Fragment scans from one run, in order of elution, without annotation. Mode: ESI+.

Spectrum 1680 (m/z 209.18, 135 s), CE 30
51.23:83 63.43:75 65.97:100 71.52:80 81.49:93 85.19:86 89.23:75 91.07:70 100.40:79 103.09:93 103.99:72 109.62:83 187.78:73

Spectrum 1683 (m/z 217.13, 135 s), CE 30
53.73:74 66.62:89 67.74:100 70.56:97 73.64:85 80.40:80 81.04:92 81.07:89 89.03:80 91.07:91 102.90:91 111.27:74 132.20:85 140.72:77 167.60:95 206.40:92 212.24:93 217.13:90

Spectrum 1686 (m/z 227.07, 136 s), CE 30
53.20:43 53.54:39 54.31:41 58.49:50 60.69:45 63.20:60 65.75:50 68.28:53 72.61:50 77.52:48 102.82:52 120.75:48 136.25:43 150.44:53 154.33:47 224.81:100

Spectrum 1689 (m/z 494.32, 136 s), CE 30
51.09:29 51.62:26 56.57:29 56.59:32 58.35:31 60.54:28 62.85:31 63.89:26 71.49:32 81.08:30 90.56:29 92.25:28 93.11:31 103.39:28 119.47:31 122.81:27 124.81:27 125.99:29 166.08:28 166.64:26 222.93:100 258.93:33

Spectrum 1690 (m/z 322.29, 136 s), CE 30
51.18:47 55.18:52 57.91:53 58.32:55 60.75:53 62.79:58 62.83:55 65.43:51 73.77:60 75.80:55 77.09:61 82.75:55 102.89:54 139.44:60 167.88:53 169.94:61 178.79:53 225.51:100

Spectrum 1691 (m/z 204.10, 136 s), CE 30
52.18:80 55.01:81 55.06:72 55.34:76 57.49:79 58.09:74 60.25:97 62.48:82 65.49:68 68.08:86 68.16:100 70.91:83 70.96:84 73.32:84 80.72:89 86.06:81 92.62:76 104.98:79 111.20:88 127.20:90 161.83:97

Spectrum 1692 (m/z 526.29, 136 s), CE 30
60.07:17 61.62:17 61.89:17 68.78:23 68.79:17 79.50:18 81.73:21 97.68:21 115.94:19 117.45:21 120.88:17 124.00:18 124.49:19 127.98:19 130.64:19 168.28:18 221.03:19 221.05:100 224.46:22 256.14:20 301.49:34 340.68:23

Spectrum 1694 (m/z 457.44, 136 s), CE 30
50.43:42 59.95:40 61.49:42 65.48:42 65.63:40 67.08:41 69.41:42 102.10:63 102.44:47 109.49:37 112.44:39 119.39:48 196.80:43 225.54:100 237.88:47 299.72:43 364.00:45 370.35:47

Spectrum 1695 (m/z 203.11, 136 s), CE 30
53.88:74 54.59:66 62.88:75 62.90:82 65.32:65 65.38:80 66.84:79 67.29:65 68.14:93 70.94:100 71.02:82 74.06:93 74.69:91 84.52:75 102.16:76 109.74:72 113.40:72 145.77:71 145.83:80 168.98:74 181.28:77 196.63:75

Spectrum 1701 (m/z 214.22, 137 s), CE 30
65.45:83 68.07:84 68.09:98 68.15:78 71.03:82 76.13:80 77.40:69 80.73:100 84.46:74 93.94:83 106.82:74 147.97:76 150.70:90 156.38:92 156.60:97 158.93:79 160.70:82 190.22:82 190.55:86 195.84:78 209.09:72

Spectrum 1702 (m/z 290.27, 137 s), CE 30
51.24:52 57.47:53 59.45:53 60.38:57 60.42:50 62.73:67 65.33:58 67.29:52 68.04:49 68.05:68 70.88:67 70.88:54 70.92:57 77.20:55 95.39:49 103.74:53 162.84:57 197.25:51 224.85:100 234.18:50 255.32:55 279.40:69

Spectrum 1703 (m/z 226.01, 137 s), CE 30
53.39:20 59.75:18 60.46:19 62.97:20 65.64:25 68.11:21 70.98:20 75.39:18 77.28:22 91.64:20 95.94:22 97.42:19 102.10:21 141.06:19 150.55:21 156.52:22 164.47:20 189.57:21 204.75:19 206.44:19 220.73:100 220.75:81

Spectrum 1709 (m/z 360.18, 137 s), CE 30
50.35:26 57.42:28 63.46:27 63.51:28 66.50:29 76.85:27 93.75:28 94.62:27 102.11:26 108.18:29 125.17:29 134.67:29 149.69:28 189.09:26 221.35:26 222.42:100 222.43:33 223.86:28 266.04:34 301.49:42

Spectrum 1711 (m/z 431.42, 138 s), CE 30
60.89:33 62.96:41 63.01:40 65.50:35 65.51:36 68.20:42 68.22:45 68.25:33 77.45:40 81.03:33 87.00:32 90.98:40 147.90:34 196.41:33 196.63:33 215.14:31 221.95:100 221.97:84 236.20:34 306.51:34 385.61:36 408.99:37

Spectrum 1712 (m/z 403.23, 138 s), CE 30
58.27:19 62.93:22 62.93:20 65.43:20 65.47:18 65.49:19 71.04:19 85.74:19 88.50:22 97.40:20 101.19:22 109.61:22 138.96:22 154.34:18 158.43:19 171.34:19 182.48:20 194.30:19 222.36:100 272.85:19 301.49:36 392.66:18

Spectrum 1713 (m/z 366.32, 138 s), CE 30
51.57:53 62.84:57 62.86:61 65.28:59 68.86:61 80.53:51 83.75:58 143.09:59 207.84:56 225.29:100 277.44:57 301.55:69

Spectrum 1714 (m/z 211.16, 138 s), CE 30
59.92:74 60.56:71 62.78:78 70.96:78 71.01:72 77.30:93 81.73:100 86.40:73 88.47:76 90.13:73 97.32:90 108.46:78 125.07:75 140.28:74 156.34:81 162.79:74 174.59:86 187.04:80

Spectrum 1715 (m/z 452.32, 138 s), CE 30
51.20:35 65.92:31 68.09:36 68.64:32 74.69:39 80.96:38 81.77:30 93.28:31 122.12:30 159.89:31 166.14:30 177.01:29 206.58:40 220.38:33 221.51:82 221.53:100 252.65:30 285.99:30 292.29:33 295.07:42 326.33:33 371.26:35

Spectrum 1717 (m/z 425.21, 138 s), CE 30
53.35:39 56.06:41 62.96:42 68.07:52 89.16:43 102.13:46 108.36:44 120.53:46 123.60:51 124.88:43 139.64:40 139.65:43 172.77:45 223.19:100 223.20:77 301.48:54

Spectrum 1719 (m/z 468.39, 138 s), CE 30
61.65:39 62.83:36 64.06:36 64.74:38 65.39:39 68.08:40 73.53:45 77.14:35 87.79:39 92.64:39 95.53:36 97.06:38 106.15:45 145.62:37 145.91:36 156.48:36 161.43:39 172.30:39 176.02:53 223.80:100 264.77:45 398.64:36

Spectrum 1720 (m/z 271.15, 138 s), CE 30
57.64:20 62.87:21 65.54:17 68.14:23 68.16:22 85.09:20 131.58:20 132.95:20 149.96:21 153.16:23 160.95:22 166.68:22 173.20:19 191.70:21 198.15:23 221.87:100

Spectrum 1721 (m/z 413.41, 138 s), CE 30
59.81:27 60.96:36 61.07:30 63.40:30 63.46:30 66.06:28 68.70:30 70.17:32 74.75:30 78.52:28 109.14:29 158.78:27 172.90:28 178.97:31 210.93:27 213.49:27 216.40:27 221.84:63 221.86:100 233.35:28 329.11:33 360.20:28

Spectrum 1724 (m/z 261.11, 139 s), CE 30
50.86:16 65.40:15 65.46:22 68.08:15 68.18:17 71.05:16 75.51:14 82.54:13 84.47:14 102.10:16 133.52:14 158.16:14 214.58:17 221.32:100 248.53:13

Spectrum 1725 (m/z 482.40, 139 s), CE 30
60.19:37 65.49:40 82.84:37 86.86:42 192.94:52 225.58:100 277.67:42 281.65:40 429.34:42

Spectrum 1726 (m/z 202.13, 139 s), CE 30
50.17:84 53.19:68 54.13:64 54.69:79 61.97:67 65.43:100 68.18:88 77.14:78 78.35:72 79.51:74 88.34:64 97.31:69 115.18:67 127.12:69 134.44:72

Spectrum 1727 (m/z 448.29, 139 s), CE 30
50.46:16 65.97:22 74.65:22 79.15:16 82.72:16 91.07:18 99.99:19 112.47:17 123.11:17 126.61:18 139.12:19 179.87:20 189.30:19 210.99:17 213.32:17 215.00:21 221.53:24 221.54:20 221.55:100 221.57:35 301.49:23 314.62:19

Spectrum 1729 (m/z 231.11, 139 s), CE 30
59.93:28 63.01:28 63.84:30 65.37:32 65.41:33 65.49:32 66.57:28 79.32:32 84.82:32 90.15:30 110.17:28 111.80:32 123.13:33 147.28:30 224.18:100

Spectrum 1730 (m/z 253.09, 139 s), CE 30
56.01:17 56.32:16 62.88:17 62.91:19 65.48:14 65.49:18 68.47:17 73.51:21 77.31:21 77.35:16 77.42:19 168.79:16 187.02:16 190.51:17 193.64:19 221.63:35 221.65:100

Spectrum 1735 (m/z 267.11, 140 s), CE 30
54.74:31 54.97:27 65.55:32 68.13:35 77.40:35 77.45:34 78.14:30 91.06:34 97.43:33 102.29:39 104.88:34 108.75:34 109.97:32 115.26:30 131.43:30 168.01:31 178.92:34 222.36:60 222.37:100 228.10:39 263.78:28

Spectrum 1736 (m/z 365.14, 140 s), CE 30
54.37:25 62.88:30 62.91:28 65.45:36 65.57:27 68.06:37 74.05:28 76.69:30 77.20:31 88.05:28 89.23:30 97.67:31 102.10:28 119.43:31 125.20:29 190.57:29 224.52:100 250.50:30 272.92:28 301.49:35

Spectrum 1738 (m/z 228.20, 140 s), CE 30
51.39:17 55.34:17 65.32:19 82.41:16 89.64:18 100.57:22 104.05:17 117.44:17 122.02:21 123.13:18 130.10:17 134.54:18 135.76:18 137.60:19 140.04:20 143.93:20 150.12:19 184.13:17 189.14:18 198.77:18 221.89:100 223.78:22

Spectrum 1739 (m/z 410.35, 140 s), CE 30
56.64:36 59.37:25 61.59:27 71.60:31 73.77:28 75.67:26 85.21:31 97.73:30 116.64:32 133.76:31 190.63:30 221.87:100 221.89:58 224.39:25 225.07:36 229.14:28 261.52:26 301.48:41 377.38:38 381.07:30 399.93:28

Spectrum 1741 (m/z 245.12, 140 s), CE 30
51.60:43 58.07:45 58.91:45 61.69:41 62.80:46 62.84:35 65.00:38 65.40:55 84.35:43 88.35:43 95.85:41 113.06:43 115.26:48 121.50:45 167.41:60 185.30:45 225.62:100

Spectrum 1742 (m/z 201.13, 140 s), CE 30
58.35:83 60.22:74 62.22:87 62.97:68 63.00:84 65.57:77 65.63:68 68.20:94 68.21:100 84.73:86 97.42:83 98.06:85 138.97:92 194.24:78

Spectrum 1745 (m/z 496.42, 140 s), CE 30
60.05:24 63.01:24 66.05:26 68.78:30 68.79:26 70.23:22 78.09:23 79.06:23 85.21:22 90.26:23 108.32:24 122.91:25 146.56:25 221.21:39 221.22:100 237.80:23 269.41:26 301.49:31 343.39:24 380.97:31 470.55:23 494.51:24

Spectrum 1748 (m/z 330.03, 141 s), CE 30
61.92:11 65.51:11 68.18:14 68.19:13 74.11:13 74.14:14 77.39:12 79.83:12 101.74:11 102.59:13 209.50:13 220.91:100 243.73:14 260.74:14 301.48:25

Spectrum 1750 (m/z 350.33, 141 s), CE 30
55.64:15 57.62:16 60.02:16 62.87:16 62.87:19 67.98:21 68.09:19 70.86:21 74.03:18 77.28:18 125.41:17 139.22:17 139.81:18 146.20:17 200.44:20 215.44:22 222.12:100 234.36:18 246.69:17 283.97:18 301.48:38

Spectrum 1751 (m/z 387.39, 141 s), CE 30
54.37:22 55.61:23 56.39:25 58.73:29 63.30:24 68.33:25 68.38:23 68.46:24 69.25:25 74.41:26 85.02:27 96.49:28 153.74:27 177.79:24 194.25:24 199.14:24 214.20:26 222.11:100 239.60:25 300.24:27 301.49:38 345.37:32

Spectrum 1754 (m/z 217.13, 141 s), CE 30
61.34:98 65.46:78 74.99:98 77.28:97 131.15:98 135.05:90 135.73:88 149.41:91 163.19:83 165.88:100

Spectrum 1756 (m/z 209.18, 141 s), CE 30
51.75:82 62.93:87 65.35:81 65.41:75 65.41:65 68.06:100 73.12:85 79.02:80 84.18:88 87.95:81 91.07:97 99.50:96 103.26:71 107.58:86 119.56:84 128.95:83 130.93:79 159.71:89 168.58:79 170.17:87 194.67:87

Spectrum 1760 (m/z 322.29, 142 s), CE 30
50.50:50 57.12:51 62.01:49 65.30:53 65.31:51 65.31:55 74.02:57 74.04:70 77.16:51 86.41:51 88.28:50 92.37:72 98.06:58 155.84:52 165.81:50 225.52:100 281.35:52

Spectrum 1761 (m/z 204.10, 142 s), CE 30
56.19:85 57.06:67 57.21:75 60.55:71 62.85:83 63.38:89 65.37:80 67.35:81 70.94:100 78.25:81 80.80:80 97.70:83 129.52:79 138.92:81 148.30:79 158.21:87 170.50:90 176.67:85

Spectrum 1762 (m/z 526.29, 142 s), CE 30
63.15:15 70.93:15 71.02:16 77.23:14 81.71:13 118.60:15 126.27:12 161.82:13 161.83:15 208.07:14 208.40:15 209.67:14 221.24:100 301.49:34

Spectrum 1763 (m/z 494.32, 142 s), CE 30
61.49:16 63.54:18 63.55:18 68.70:19 68.81:16 84.47:17 85.32:17 102.24:16 108.50:18 108.78:16 122.56:15 171.22:18 199.87:18 217.78:19 221.22:23 221.23:100 301.48:20 301.50:25 387.99:19 412.85:21 483.29:19

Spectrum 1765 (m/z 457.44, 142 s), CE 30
57.86:52 60.49:54 62.87:60 64.37:60 68.11:85 70.99:64 74.10:58 74.15:59 81.18:52 84.03:53 88.36:53 97.21:58 143.70:57 171.24:55 186.87:59 225.55:100 229.70:55 242.26:58 258.06:58 261.35:65 346.90:68 445.99:55

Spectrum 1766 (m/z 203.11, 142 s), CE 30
54.80:62 64.61:60 68.85:65 73.77:72 76.06:62 84.59:78 88.19:69 115.88:100 125.25:74 126.28:74 183.52:67

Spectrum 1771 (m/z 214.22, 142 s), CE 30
51.24:65 58.24:74 60.44:71 62.90:80 65.44:100 68.10:79 68.15:87 68.15:85 68.59:82 68.70:74 80.04:89 80.65:75 80.83:73 90.03:70 92.78:77 137.83:71 159.10:80 159.51:74 169.82:75

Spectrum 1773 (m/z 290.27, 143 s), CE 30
52.88:29 54.80:29 64.88:32 66.47:27 67.02:27 68.08:32 70.84:33 74.08:34 92.57:33 97.29:31 117.55:34 117.56:33 139.29:36 164.29:31 164.93:32 170.49:33 170.50:34 174.92:33 224.86:100

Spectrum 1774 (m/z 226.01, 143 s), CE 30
52.19:69 60.99:66 62.80:77 62.82:76 62.83:81 73.96:81 77.14:100 100.74:80 130.07:84 174.57:80 222.74:79

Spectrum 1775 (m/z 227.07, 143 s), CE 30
54.35:78 57.75:64 58.71:85 60.18:64 63.34:79 63.37:75 65.96:86 68.58:86 68.63:64 68.67:86 73.76:80 74.57:68 138.27:83 147.20:84 160.96:80 218.88:93 221.68:75 224.81:100

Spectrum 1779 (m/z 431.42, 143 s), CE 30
65.35:15 65.36:17 66.28:18 68.18:15 89.73:16 102.10:16 115.93:15 126.19:15 149.02:15 153.87:15 164.51:15 183.57:16 215.67:16 221.13:100 225.18:15 227.47:16 228.97:15 263.63:17 267.48:15 269.91:15 274.64:16 301.49:31

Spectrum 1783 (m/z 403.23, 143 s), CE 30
59.59:20 65.53:19 77.48:22 80.68:23 80.72:21 84.63:24 100.47:24 103.25:19 124.76:20 126.02:19 130.67:19 140.90:20 162.33:23 222.36:100 225.13:23 301.50:27 366.71:21

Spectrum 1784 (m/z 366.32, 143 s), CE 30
60.22:25 60.46:21 65.47:27 67.19:25 68.16:26 75.77:23 79.35:23 80.84:30 115.26:26 124.93:26 130.28:25 131.14:24 131.68:23 168.87:26 177.66:25 221.53:100 226.33:23 233.76:24 238.02:24 294.50:32 301.49:33

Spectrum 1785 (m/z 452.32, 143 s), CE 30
51.19:27 55.43:28 56.10:28 62.82:31 63.05:30 65.46:30 68.18:30 93.25:28 104.02:28 107.83:28 153.13:28 162.66:28 174.09:27 182.05:31 222.20:100 223.82:31 263.76:28 271.37:30 301.49:37 357.37:28 408.37:32 412.93:31

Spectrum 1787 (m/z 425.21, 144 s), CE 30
66.00:25 66.31:20 68.64:22 68.71:23 68.72:27 71.62:22 80.65:21 96.43:22 98.06:23 98.82:23 102.09:21 114.28:24 123.00:22 168.14:27 191.87:22 221.74:25 221.75:100 222.91:20 244.05:21 262.57:23 264.22:21 301.49:26

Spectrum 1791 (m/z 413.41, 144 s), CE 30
54.87:40 62.85:35 62.85:39 65.19:40 65.39:37 65.41:41 67.96:48 70.95:42 74.01:47 88.49:42 89.66:44 90.96:40 97.45:45 101.83:41 103.29:47 139.45:40 147.05:39 164.33:42 181.49:42 223.81:100 301.49:55 337.56:48

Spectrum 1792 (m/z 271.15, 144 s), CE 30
50.18:56 54.95:63 57.84:58 60.21:59 62.95:68 63.33:61 65.30:62 67.95:75 67.97:64 70.84:70 78.12:58 88.30:69 95.98:67 98.96:72 109.54:58 141.76:66 170.14:66 209.76:65 220.56:66 223.69:54 225.29:79 225.30:100

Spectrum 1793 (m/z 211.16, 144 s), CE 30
52.26:81 56.57:92 57.40:91 59.88:77 63.46:75 65.85:73 68.47:89 68.74:98 74.71:79 94.19:94 97.33:80 119.83:71 129.67:82 154.29:81 156.36:73 156.63:77 167.66:86 168.00:80 201.18:100 209.13:78

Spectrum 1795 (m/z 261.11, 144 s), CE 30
59.38:38 62.31:33 63.08:33 65.33:42 65.35:38 65.37:30 65.47:32 70.86:37 77.19:34 77.30:38 89.70:31 90.03:33 100.29:31 109.55:34 122.12:34 129.16:37 148.66:32 177.49:35 191.15:38 224.72:100 232.86:37 255.53:34

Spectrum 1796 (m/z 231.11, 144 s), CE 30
54.94:19 65.40:28 65.43:25 65.44:28 65.51:21 65.78:20 67.81:24 68.10:29 68.10:25 70.96:21 70.99:25 74.07:23 80.69:20 83.01:25 83.76:21 84.48:23 87.74:21 102.97:21 111.48:27 178.22:23 221.31:100 221.33:34

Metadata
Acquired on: Thermo Q Exactive HF-X Orbitrap
Preparation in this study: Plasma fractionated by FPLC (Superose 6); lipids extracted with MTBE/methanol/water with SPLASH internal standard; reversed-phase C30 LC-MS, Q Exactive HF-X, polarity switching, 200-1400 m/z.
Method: reversed phase C30, polarity switching
Run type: pooled QC
Sample: sample source: Plasma VLDL Fraction; material: Blood (plasma); chromatography: Reversed phase; Thermo Accucore C30 (150 x 2.1 mm, 2.6 µm)
Title: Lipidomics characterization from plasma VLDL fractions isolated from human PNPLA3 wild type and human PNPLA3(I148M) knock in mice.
